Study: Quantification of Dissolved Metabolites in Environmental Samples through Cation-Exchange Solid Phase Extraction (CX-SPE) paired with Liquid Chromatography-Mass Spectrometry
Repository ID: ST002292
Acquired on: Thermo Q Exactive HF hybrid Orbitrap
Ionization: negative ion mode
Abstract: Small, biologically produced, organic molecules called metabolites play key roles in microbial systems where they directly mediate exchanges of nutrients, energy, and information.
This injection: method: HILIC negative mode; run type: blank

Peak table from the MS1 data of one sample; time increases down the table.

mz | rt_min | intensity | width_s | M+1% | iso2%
176.065 | 16.30 | 3.4e4 | 48 | - | -
196.903 | 16.35 | 6.3e4 | 22 | - | -
187.098 | 16.37 | 4.4e4 | 44 | - | -
140.071 | 16.37 | 3.6e4 | 19 | - | -
169.833 | 16.39 | 4.1e4 | 56 | - | -
235.121 | 16.39 | 3.9e4 | 37 | - | -
123.038 | 16.39 | 3.5e4 | 36 | - | -
223.073 | 16.40 | 4.0e4 | 50 | - | -
244.084 | 16.40 | 3.5e4 | 19 | - | -
136.942 | 16.44 | 1.4e5 | 62 | - | -
61.005 | 16.44 | 4.3e4 | 10 | - | -
98.035 | 16.45 | 9.1e4 | 16 | - | -
93.045 | 16.45 | 4.2e4 | 46 | - | -
97.003 | 16.47 | 4.2e4 | 16 | - | -
181.073 | 16.47 | 3.4e4 | 47 | - | -
246.898 | 16.49 | 3.4e4 | 15 | - | -
242.105 | 16.50 | 5.4e4 | 14 | - | -
282.111 | 16.50 | 4.0e4 | 10 | - | -
107.060 | 16.50 | 3.5e4 | 21 | - | -
110.939 | 16.52 | 8.5e4 | 56 | - | -
227.202 | 16.52 | 7.2e4 | 16 | - | -
243.100 | 16.52 | 6.8e4 | 17 | - | -
218.105 | 16.52 | 4.7e4 | 8 | - | -
112.998 | 16.54 | 5.9e4 | 43 | - | -
61.003 | 16.55 | 6.4e4 | 16 | - | -
190.081 | 16.55 | 3.6e4 | 7 | - | -
191.019 | 16.57 | 1.3e5 | 171 | - | -
162.030 | 16.57 | 5.4e4 | 63 | - | -
232.084 | 16.57 | 5.3e4 | 12 | - | -
104.024 | 16.58 | 8.0e4 | 45 | - | -
240.089 | 16.58 | 5.6e4 | 42 | - | -
149.054 | 16.58 | 5.4e4 | 46 | - | -
117.020 | 16.58 | 5.3e4 | 18 | - | -
78.958 | 16.58 | 4.7e4 | 49 | - | -
192.077 | 16.58 | 4.0e4 | 41 | - | -
112.050 | 16.58 | 3.4e4 | 15 | - | -
214.081 | 16.60 | 2.0e5 | 14 | - | -
61.027 | 16.63 | 7.4e4 | 49 | - | -
139.937 | 16.63 | 4.0e4 | 67 | - | -
137.940 | 16.65 | 2.1e5 | 84 | - | -
212.133 | 16.65 | 6.0e4 | 35 | - | -
61.017 | 16.67 | 7.1e4 | 7 | - | -
260.929 | 16.67 | 3.6e4 | 41 | - | -
220.084 | 16.68 | 3.5e4 | 5 | - | -
153.066 | 16.70 | 3.5e4 | 36 | - | -
227.201 | 16.73 | 7.9e4 | 8 | - | -
124.001 | 16.75 | 4.1e4 | 24 | - | -
218.105 | 16.75 | 4.0e4 | 9 | - | -
79.956 | 16.77 | 4.2e4 | 43 | - | -
214.080 | 16.88 | 2.1e5 | 31 | 12 | -
339.200 | 16.88 | 3.7e4 | 12 | - | -
212.017 | 16.90 | 6.8e4 | 38 | - | -
61.036 | 16.90 | 6.3e4 | 34 | - | -
426.861 | 16.91 | 4.5e4 | 38 | - | -
61.009 | 16.91 | 3.8e4 | 37 | - | -
138.987 | 16.93 | 4.3e4 | 132 | - | -
136.014 | 16.93 | 3.9e4 | 30 | - | -
153.030 | 16.96 | 4.5e4 | 41 | - | -
73.016 | 16.96 | 3.9e4 | 29 | - | -
152.082 | 16.96 | 3.7e4 | 13 | - | -
125.035 | 16.98 | 1.6e5 | 11 | - | -
96.056 | 16.98 | 1.6e5 | 146 | - | -
161.046 | 16.98 | 1.5e5 | 32 | - | -
108.056 | 16.98 | 1.2e5 | 16 | - | -
127.050 | 16.98 | 1.1e5 | 11 | - | -
123.019 | 16.98 | 9.9e4 | 10 | - | -
139.050 | 16.98 | 9.8e4 | 41 | - | -
205.073 | 16.98 | 9.0e4 | 7 | - | -
200.094 | 16.98 | 8.5e4 | 25 | - | -
180.077 | 16.98 | 7.6e4 | 6 | - | -
137.046 | 16.98 | 6.9e4 | 18 | - | -
211.074 | 16.98 | 6.7e4 | 9 | - | -
117.020 | 16.98 | 6.1e4 | 10 | - | -
188.094 | 16.98 | 5.6e4 | 7 | - | -
246.100 | 16.98 | 5.2e4 | 16 | - | -
197.083 | 16.98 | 5.1e4 | 7 | - | -
96.019 | 16.98 | 4.6e4 | 16 | - | -
96.044 | 16.98 | 4.5e4 | 11 | - | -
119.035 | 16.98 | 4.3e4 | 19 | - | -
220.084 | 16.98 | 4.2e4 | 27 | - | -
182.047 | 16.98 | 4.0e4 | 10 | - | -
234.100 | 16.98 | 3.6e4 | 17 | - | -
269.116 | 16.98 | 3.4e4 | 20 | - | -
178.073 | 16.98 | 3.4e4 | 45 | - | -
108.032 | 16.98 | 3.4e4 | 25 | - | -
224.094 | 17.00 | 5.6e4 | 14 | - | -
227.105 | 17.00 | 4.3e4 | 9 | - | -
251.105 | 17.00 | 4.1e4 | 6 | - | -
230.068 | 17.00 | 3.6e4 | 26 | - | -
187.073 | 17.00 | 3.5e4 | 39 | - | -
61.004 | 17.01 | 4.5e4 | 10 | - | -
320.896 | 17.03 | 8.7e4 | 109 | - | -
96.987 | 17.03 | 4.3e4 | 34 | - | -
159.011 | 17.03 | 4.2e4 | 15 | - | -
125.899 | 17.05 | 4.8e4 | 7 | - | -
226.073 | 17.06 | 5.4e4 | 18 | - | -
189.041 | 17.06 | 3.8e4 | 30 | - | -
127.014 | 17.06 | 3.7e4 | 21 | - | -
246.898 | 17.06 | 3.4e4 | 18 | - | -
94.004 | 17.08 | 9.9e4 | 23 | - | -
181.073 | 17.08 | 4.2e4 | 23 | - | -
227.197 | 17.08 | 4.0e4 | 17 | - | -
126.019 | 17.08 | 3.5e4 | 33 | - | -
112.051 | 17.08 | 3.5e4 | 20 | - | -
198.954 | 17.09 | 1.1e5 | 153 | - | -
61.017 | 17.09 | 9.6e4 | 6 | - | -
182.057 | 17.09 | 4.1e4 | 27 | - | -
139.975 | 17.09 | 3.7e4 | 12 | - | -
214.080 | 17.11 | 2.2e5 | 76 | - | -
61.017 | 17.11 | 1.6e5 | 26 | - | -
192.077 | 17.11 | 4.5e4 | 26 | - | -
187.098 | 17.13 | 4.1e4 | 15 | - | -
84.990 | 17.14 | 4.1e4 | 110 | - | -
90.970 | 17.19 | 2.1e5 | 279 | - | -
109.941 | 17.19 | 5.2e4 | 82 | - | -
61.004 | 17.24 | 4.8e4 | 8 | - | -
260.929 | 17.24 | 3.7e4 | 25 | - | -
129.091 | 17.26 | 7.1e4 | 198 | - | -
164.057 | 17.26 | 4.1e4 | 26 | - | -
153.066 | 17.26 | 3.5e4 | 13 | - | -
140.071 | 17.27 | 3.5e4 | 7 | - | -
190.081 | 17.29 | 3.8e4 | 23 | - | -
61.027 | 17.31 | 8.8e4 | 19 | - | -
187.073 | 17.31 | 4.4e4 | 29 | - | -
197.083 | 17.31 | 4.2e4 | 43 | - | -
168.041 | 17.31 | 4.1e4 | 18 | - | -
139.062 | 17.32 | 4.3e4 | 32 | - | -
156.041 | 17.32 | 4.1e4 | 19 | - | -
154.025 | 17.32 | 3.4e4 | 7 | - | -
158.016 | 17.34 | 4.4e4 | 19 | - | -
197.958 | 17.34 | 3.6e4 | 71 | - | -
61.027 | 17.36 | 6.2e4 | 12 | - | -
61.009 | 17.36 | 5.3e4 | 30 | - | -
235.121 | 17.36 | 4.5e4 | 5 | - | -
112.003 | 17.36 | 3.4e4 | 77 | - | -
92.013 | 17.37 | 3.4e4 | 11 | - | -
212.019 | 17.41 | 6.2e4 | 30 | - | -
227.194 | 17.41 | 5.0e4 | 46 | - | -
160.070 | 17.41 | 3.9e4 | 46 | - | -
227.105 | 17.41 | 3.5e4 | 45 | - | -
169.833 | 17.44 | 4.1e4 | 46 | - | -
209.009 | 17.47 | 8.9e4 | 12 | - | -
239.140 | 17.49 | 4.7e4 | 35 | - | -
214.081 | 17.51 | 1.9e5 | 14 | - | -
212.133 | 17.51 | 6.1e4 | 45 | - | -
147.056 | 17.52 | 5.5e4 | 45 | - | -
61.004 | 17.52 | 4.5e4 | 13 | - | -
61.027 | 17.54 | 6.6e4 | 10 | - | -
127.014 | 17.54 | 3.6e4 | 13 | - | -
146.046 | 17.54 | 3.6e4 | 46 | - | -
298.914 | 17.62 | 6.7e4 | 99 | - | -
220.936 | 17.62 | 5.7e4 | 54 | - | -
258.922 | 17.65 | 7.4e4 | 37 | - | -
61.027 | 17.70 | 5.1e4 | 7 | - | -
244.084 | 17.70 | 4.0e4 | 22 | - | -
61.036 | 17.72 | 5.3e4 | 16 | - | -
360.889 | 17.74 | 5.7e4 | 65 | - | -
230.105 | 17.74 | 5.3e4 | 12 | - | -
137.071 | 17.74 | 4.0e4 | 34 | - | -
94.004 | 17.77 | 1.0e5 | 31 | - | -
61.027 | 17.77 | 6.4e4 | 13 | - | -
123.038 | 17.77 | 5.7e4 | 7 | - | -
260.929 | 17.77 | 3.8e4 | 32 | - | -
178.073 | 17.77 | 3.5e4 | 13 | - | -
93.028 | 17.79 | 3.6e4 | 12 | - | -
61.005 | 17.87 | 4.4e4 | 7 | - | -
111.008 | 17.87 | 4.2e4 | 4 | - | -
206.068 | 17.87 | 4.1e4 | 18 | - | -
173.035 | 17.88 | 4.6e4 | 122 | - | -
61.004 | 17.90 | 4.6e4 | 13 | - | -
426.860 | 17.92 | 4.5e4 | 62 | - | -
146.035 | 17.93 | 1.6e5 | 9 | - | -
188.057 | 17.93 | 1.1e5 | 9 | - | -
143.035 | 17.93 | 7.9e4 | 4 | - | -
241.084 | 17.93 | 5.3e4 | 20 | - | -
108.044 | 17.93 | 5.1e4 | 7 | - | -
197.083 | 17.95 | 3.7e4 | 18 | - | -
61.017 | 17.97 | 6.1e4 | 6 | - | -
212.019 | 18.00 | 5.1e4 | 8 | - | -
73.016 | 18.00 | 3.9e4 | 47 | - | -
227.189 | 18.03 | 4.9e4 | 40 | - | -
68.024 | 18.03 | 4.5e4 | 16 | - | -
154.959 | 18.03 | 4.4e4 | 6 | - | -
118.004 | 18.03 | 3.7e4 | 13 | - | -
244.084 | 18.03 | 3.6e4 | 13 | - | -
76.987 | 18.05 | 8.5e4 | 22 | - | -
147.030 | 18.05 | 7.8e4 | 5 | - | -
212.131 | 18.05 | 7.5e4 | 33 | - | -
93.019 | 18.05 | 3.9e4 | 26 | - | -
126.019 | 18.05 | 3.7e4 | 15 | - | -
239.140 | 18.07 | 4.2e4 | 17 | - | -
377.983 | 18.07 | 3.7e4 | 17 | - | -
180.041 | 18.07 | 3.5e4 | 4 | - | -
125.899 | 18.08 | 5.6e4 | 37 | - | -
120.971 | 18.08 | 3.5e4 | 73 | - | -
88.039 | 18.08 | 3.4e4 | 7 | - | -
123.030 | 18.10 | 4.7e4 | 21 | - | -
124.001 | 18.10 | 3.7e4 | 66 | - | -
235.122 | 18.12 | 3.5e4 | 12 | - | -
139.062 | 18.13 | 4.2e4 | 24 | - | -
212.017 | 18.15 | 6.9e4 | 42 | - | -
223.073 | 18.15 | 4.7e4 | 25 | - | -
96.044 | 18.15 | 3.9e4 | 23 | - | -
144.019 | 18.18 | 3.4e4 | 46 | - | -
158.016 | 18.22 | 3.8e4 | 104 | - | -
117.020 | 18.23 | 9.3e4 | 16 | - | -
104.024 | 18.23 | 9.2e4 | 21 | - | -
155.036 | 18.23 | 6.4e4 | 18 | - | -
164.057 | 18.23 | 5.4e4 | 12 | - | -
137.071 | 18.23 | 4.7e4 | 37 | - | -
122.054 | 18.23 | 4.5e4 | 23 | - | -
151.070 | 18.23 | 4.1e4 | 19 | - | -
66.017 | 18.23 | 4.0e4 | 8 | - | -
267.100 | 18.23 | 3.6e4 | 10 | - | -
231.100 | 18.23 | 3.4e4 | 9 | - | -
141.066 | 18.25 | 5.8e4 | 24 | - | -
96.019 | 18.25 | 4.0e4 | 22 | - | -
153.066 | 18.25 | 3.6e4 | 29 | - | -
214.081 | 18.27 | 2.4e5 | 17 | - | -
61.017 | 18.27 | 1.1e5 | 10 | - | -
61.027 | 18.27 | 7.9e4 | 27 | - | -
61.002 | 18.27 | 6.9e4 | 13 | - | -
211.063 | 18.28 | 3.6e4 | 12 | - | -
141.000 | 18.32 | 1.4e5 | 311 | - | -
178.062 | 18.33 | 1.1e5 | 53 | - | -
187.098 | 18.33 | 4.5e4 | 44 | - | -
152.082 | 18.33 | 4.1e4 | 43 | - | -
124.039 | 18.33 | 3.6e4 | 43 | - | -
92.013 | 18.33 | 3.4e4 | 12 | - | -
196.976 | 18.37 | 4.4e4 | 11 | - | -
214.080 | 18.38 | 2.2e5 | 28 | 10 | -
61.017 | 18.38 | 1.6e5 | 10 | - | -
61.027 | 18.38 | 7.7e4 | 11 | - | -
61.036 | 18.38 | 6.7e4 | 16 | - | -
138.940 | 18.38 | 3.9e4 | 9 | - | -
260.874 | 18.38 | 3.9e4 | 14 | - | -
79.956 | 18.40 | 3.8e4 | 55 | - | -
156.056 | 18.46 | 1.0e5 | 53 | - | -
158.072 | 18.46 | 9.2e4 | 7 | - | -
92.013 | 18.46 | 4.6e4 | 43 | - | -
253.084 | 18.46 | 4.5e4 | 7 | - | -
189.041 | 18.46 | 4.3e4 | 31 | - | -
78.958 | 18.46 | 3.6e4 | 98 | - | -
259.095 | 18.46 | 3.6e4 | 18 | - | -
190.081 | 18.46 | 3.5e4 | 16 | - | -
159.030 | 18.48 | 7.5e4 | 8 | - | -
114.935 | 18.48 | 7.4e4 | 8 | - | -
119.048 | 18.48 | 4.0e4 | 27 | - | -
178.933 | 18.48 | 3.9e4 | 8 | - | -
231.088 | 18.50 | 4.3e4 | 17 | - | -
282.111 | 18.50 | 3.7e4 | 8 | - | -
286.891 | 18.50 | 3.5e4 | 24 | - | -
131.061 | 18.50 | 3.4e4 | 38 | - | -
117.091 | 18.53 | 3.9e4 | 36 | - | -
151.070 | 18.53 | 3.5e4 | 20 | - | -
126.019 | 18.58 | 3.8e4 | 33 | - | -
194.057 | 18.58 | 3.6e4 | 5 | - | -
124.014 | 18.60 | 3.5e4 | 47 | - | -
144.019 | 18.60 | 3.5e4 | 9 | - | -
114.935 | 18.61 | 7.7e4 | 11 | - | -
61.027 | 18.63 | 7.7e4 | 16 | - | -
118.951 | 18.71 | 4.1e4 | 30 | - | -
154.025 | 18.74 | 3.4e4 | 7 | - | -
61.027 | 18.76 | 7.1e4 | 32 | - | -
61.998 | 18.76 | 6.0e4 | 21 | - | -
178.933 | 18.76 | 4.1e4 | 96 | - | -
114.935 | 18.79 | 7.4e4 | 4 | - | -
195.052 | 18.79 | 3.8e4 | 25 | - | -
163.051 | 18.81 | 4.1e4 | 17 | - | -
253.084 | 18.81 | 3.6e4 | 5 | - | -
114.019 | 18.83 | 1.7e5 | 146 | - | -
191.057 | 18.83 | 1.4e5 | 10 | - | -
110.043 | 18.83 | 1.3e5 | 86 | - | -
115.075 | 18.83 | 1.2e5 | 219 | - | -
147.030 | 18.83 | 9.2e4 | 10 | - | -
241.085 | 18.83 | 7.8e4 | 29 | - | -
244.084 | 18.83 | 5.6e4 | 40 | - | -
239.140 | 18.83 | 4.3e4 | 25 | - | -
227.180 | 18.83 | 4.2e4 | 9 | - | -
148.070 | 18.83 | 4.0e4 | 13 | - | -
227.105 | 18.83 | 4.0e4 | 39 | - | -
249.090 | 18.83 | 4.0e4 | 14 | - | -
144.019 | 18.83 | 3.9e4 | 5 | - | -
187.073 | 18.83 | 3.7e4 | 17 | - | -
267.100 | 18.83 | 3.7e4 | 26 | - | -
269.116 | 18.83 | 3.6e4 | 11 | - | -
224.094 | 18.84 | 4.7e4 | 9 | - | -
190.081 | 18.84 | 3.9e4 | 5 | - | -
138.987 | 18.86 | 3.8e4 | 19 | - | -
114.935 | 18.87 | 8.2e4 | 11 | - | -
227.184 | 18.97 | 5.3e4 | 48 | - | -
108.056 | 18.99 | 1.3e5 | 93 | - | -
61.017 | 19.01 | 1.5e5 | 16 | - | -
61.004 | 19.01 | 7.2e4 | 13 | - | -
246.898 | 19.01 | 5.4e4 | 31 | - | -
234.932 | 19.01 | 4.7e4 | 5 | - | -
194.057 | 19.01 | 4.3e4 | 37 | - | -
269.116 | 19.01 | 4.1e4 | 12 | - | -
226.109 | 19.01 | 3.4e4 | 8 | - | -
157.011 | 19.02 | 7.3e4 | 49 | - | -
157.086 | 19.02 | 4.1e4 | 109 | - | -
188.082 | 19.02 | 3.9e4 | 10 | - | -
171.102 | 19.02 | 3.5e4 | 34 | - | -
238.109 | 19.07 | 5.3e4 | 27 | - | -
339.200 | 19.07 | 3.9e4 | 35 | - | -
253.084 | 19.09 | 4.1e4 | 17 | - | -
96.019 | 19.10 | 3.8e4 | 43 | - | -
187.073 | 19.10 | 3.5e4 | 12 | - | -
87.044 | 19.12 | 1.6e5 | 400 | - | -
114.935 | 19.12 | 7.8e4 | 10 | - | -
227.180 | 19.12 | 5.3e4 | 27 | - | -
206.068 | 19.12 | 4.6e4 | 31 | - | -
124.001 | 19.12 | 4.1e4 | 21 | - | -
181.051 | 19.12 | 4.0e4 | 8 | - | -
107.060 | 19.12 | 3.8e4 | 4 | - | -
152.082 | 19.12 | 3.8e4 | 40 | - | -
139.062 | 19.12 | 3.8e4 | 38 | - | -
93.028 | 19.12 | 3.4e4 | 74 | - | -
112.003 | 19.15 | 4.4e4 | 60 | - | -
61.027 | 19.19 | 6.8e4 | 19 | - | -
286.891 | 19.22 | 4.2e4 | 36 | - | -
195.088 | 19.22 | 3.8e4 | 8 | - | -
94.004 | 19.23 | 1.1e5 | 7 | - | -
188.046 | 19.23 | 4.0e4 | 20 | - | -
82.960 | 19.23 | 3.7e4 | 28 | - | -
234.932 | 19.23 | 3.7e4 | 24 | - | -
96.969 | 19.25 | 1.3e5 | 333 | - | -
214.080 | 19.27 | 2.2e5 | 44 | - | -
114.935 | 19.27 | 7.5e4 | 6 | - | -
212.133 | 19.27 | 6.8e4 | 23 | - | -
61.998 | 19.28 | 7.9e4 | 144 | - | -
61.010 | 19.28 | 4.1e4 | 14 | - | -
155.946 | 19.30 | 4.4e4 | 101 | - | -
231.088 | 19.30 | 4.1e4 | 14 | - | -
159.011 | 19.32 | 3.8e4 | 9 | - | -
114.019 | 19.33 | 1.8e5 | 6 | - | -
187.081 | 19.33 | 4.2e4 | 63 | - | -
163.051 | 19.33 | 3.8e4 | 23 | - | -
215.010 | 19.37 | 5.3e4 | 33 | - | -
204.913 | 19.38 | 9.3e4 | 25 | - | -
114.935 | 19.38 | 8.6e4 | 28 | - | -
227.175 | 19.38 | 4.7e4 | 10 | - | -
61.005 | 19.43 | 5.1e4 | 15 | - | -
107.060 | 19.43 | 4.5e4 | 14 | - | -
119.048 | 19.47 | 3.9e4 | 11 | - | -
118.004 | 19.47 | 3.6e4 | 14 | - | -
61.027 | 19.50 | 7.6e4 | 15 | - | -
212.017 | 19.50 | 6.5e4 | 78 | - | -
84.990 | 19.50 | 4.5e4 | 129 | - | -
244.976 | 19.50 | 3.5e4 | 9 | - | -
61.017 | 19.51 | 6.4e4 | 11 | - | -
61.003 | 19.51 | 4.3e4 | 10 | - | -
204.089 | 19.53 | 1.1e5 | 17 | - | -
92.032 | 19.53 | 1.0e5 | 27 | - | -
158.072 | 19.53 | 8.2e4 | 28 | - | -
96.044 | 19.53 | 5.6e4 | 17 | - | -
176.065 | 19.53 | 5.4e4 | 19 | - | -
244.084 | 19.53 | 4.8e4 | 40 | - | -
221.068 | 19.53 | 4.4e4 | 20 | - | -
269.116 | 19.53 | 4.2e4 | 27 | - | -
257.116 | 19.53 | 4.2e4 | 45 | - | -
145.040 | 19.53 | 3.9e4 | 15 | - | -
178.081 | 19.53 | 3.6e4 | 18 | - | -
124.014 | 19.53 | 3.5e4 | 13 | - | -
188.046 | 19.53 | 3.5e4 | 22 | - | -
92.013 | 19.53 | 3.5e4 | 26 | - | -
113.035 | 19.55 | 1.9e5 | 40 | - | -
112.014 | 19.55 | 4.2e4 | 19 | - | -
123.067 | 19.55 | 4.1e4 | 42 | - | -
242.105 | 19.56 | 7.1e4 | 23 | - | -
69.016 | 19.56 | 4.2e4 | 10 | - | -
187.073 | 19.56 | 3.8e4 | 29 | - | -
88.039 | 19.56 | 3.6e4 | 45 | - | -
82.960 | 19.56 | 3.5e4 | 6 | - | -
104.024 | 19.58 | 1.2e5 | 13 | - | -
93.020 | 19.58 | 5.2e4 | 10 | - | -
118.951 | 19.58 | 4.7e4 | 37 | - | -
108.027 | 19.58 | 4.2e4 | 19 | - | -
211.062 | 19.58 | 4.0e4 | 9 | - | -
252.100 | 19.58 | 3.6e4 | 54 | - | -
100.039 | 19.60 | 1.5e5 | 202 | - | -
158.016 | 19.60 | 4.2e4 | 58 | - | -
129.045 | 19.60 | 4.0e4 | 40 | - | -
143.107 | 19.61 | 1.3e5 | 320 | - | -
190.081 | 19.61 | 4.3e4 | 37 | - | -
204.989 | 19.63 | 1.2e5 | 14 | - | -
109.003 | 19.65 | 4.6e4 | 16 | - | -
242.176 | 19.65 | 3.9e4 | 17 | - | -
194.057 | 19.65 | 3.7e4 | 17 | - | -
187.081 | 19.69 | 4.1e4 | 11 | - | -
215.057 | 19.69 | 3.5e4 | 22 | - | -
61.027 | 19.71 | 8.1e4 | 10 | - | -
61.036 | 19.71 | 5.5e4 | 47 | - | -
367.883 | 19.71 | 3.5e4 | 10 | - | -
124.001 | 19.71 | 3.5e4 | 20 | - | -
239.140 | 19.73 | 4.0e4 | 19 | - | -
186.067 | 19.73 | 3.7e4 | 80 | - | -
170.027 | 19.73 | 3.6e4 | 14 | - | -
212.133 | 19.74 | 5.7e4 | 23 | - | -
227.173 | 19.79 | 5.1e4 | 6 | - | -
